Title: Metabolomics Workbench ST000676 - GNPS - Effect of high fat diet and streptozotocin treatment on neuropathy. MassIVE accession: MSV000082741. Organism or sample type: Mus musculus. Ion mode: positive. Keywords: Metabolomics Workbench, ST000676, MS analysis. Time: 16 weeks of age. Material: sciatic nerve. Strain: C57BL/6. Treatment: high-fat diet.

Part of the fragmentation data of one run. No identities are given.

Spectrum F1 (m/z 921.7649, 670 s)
576.582 4
577.517 20
578.520 31
591.533 7
592.537 11
594.549 5
605.548 40
606.552 78
607.567 5
608.566 9
619.563 51
620.567 100
621.578 45
622.583 87
633.578 6
634.577 11
647.595 19
648.599 44
904.853 4

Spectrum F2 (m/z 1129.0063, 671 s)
549.482 1
551.501 1
573.486 2
575.501 18
577.515 8
599.502 1
601.518 2
603.529 3
827.713 1
829.724 9
831.742 7
855.742 29
857.759 2
1111.983 6
1125.422 1
1129.010 100

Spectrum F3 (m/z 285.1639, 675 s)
88.115 14
138.966 24
142.089 55
155.032 100
165.001 26
173.039 40
180.999 21
181.024 31
184.094 45
201.119 43
222.800 23
222.908 15
226.997 39
227.188 46
229.104 85
249.191 61
267.203 25

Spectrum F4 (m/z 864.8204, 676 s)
549.482 4
551.506 9
563.485 5
563.512 4
563.540 6
564.515 10
565.529 70
577.517 53
579.534 14
589.523 6
590.523 8
591.542 100
593.581 10
681.584 8
691.634 5
782.570 29
805.570 4
805.596 9
806.584 4
806.657 8
847.774 6
847.854 7

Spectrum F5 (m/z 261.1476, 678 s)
98.978 100
99.980 72
140.003 89
140.996 26
141.003 64
141.040 9
159.010 18
159.033 45
160.000 41
160.034 36
201.058 92

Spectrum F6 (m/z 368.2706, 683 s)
88.112 100
89.116 50
90.120 6
102.092 4
102.129 4
199.965 6
281.101 4
351.147 3
351.247 3
368.267 49

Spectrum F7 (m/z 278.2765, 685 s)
97.998 3
98.976 14
104.995 3
121.028 7
149.022 100
158.012 37
159.043 3
205.085 21
218.048 3
218.069 2
243.128 5

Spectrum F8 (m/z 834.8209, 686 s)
184.073 2
257.245 2
265.243 2
533.532 3
535.545 40
537.492 2
549.501 3
561.473 3
561.494 2
561.559 45
563.495 5
563.569 10
575.509 6
577.517 2
589.589 2
591.612 2
649.500 3
747.492 16
774.516 2
775.579 6
817.864 2
834.824 100

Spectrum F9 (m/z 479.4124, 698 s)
88.112 100
89.116 23

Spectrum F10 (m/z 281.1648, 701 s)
121.028 3
122.033 2
123.034 3
149.023 54
150.026 81
151.028 100
205.085 4
206.089 8
207.091 19
281.164 24

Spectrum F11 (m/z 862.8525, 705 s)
533.529 15
561.567 4
563.503 45
563.577 26
565.521 12
575.501 23
577.522 25
589.520 45
589.589 16
589.618 3
591.537 10
591.608 41
603.518 6
603.548 5
676.637 3
677.646 11
689.641 10
775.523 7
845.728 6
845.831 3
845.866 4
862.861 100

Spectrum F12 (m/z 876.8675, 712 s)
575.500 10
576.506 6
577.518 100
578.523 4
579.527 9
602.523 5
603.533 66
605.547 3
691.650 5
859.773 5

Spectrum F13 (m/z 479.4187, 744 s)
88.113 100
89.116 23
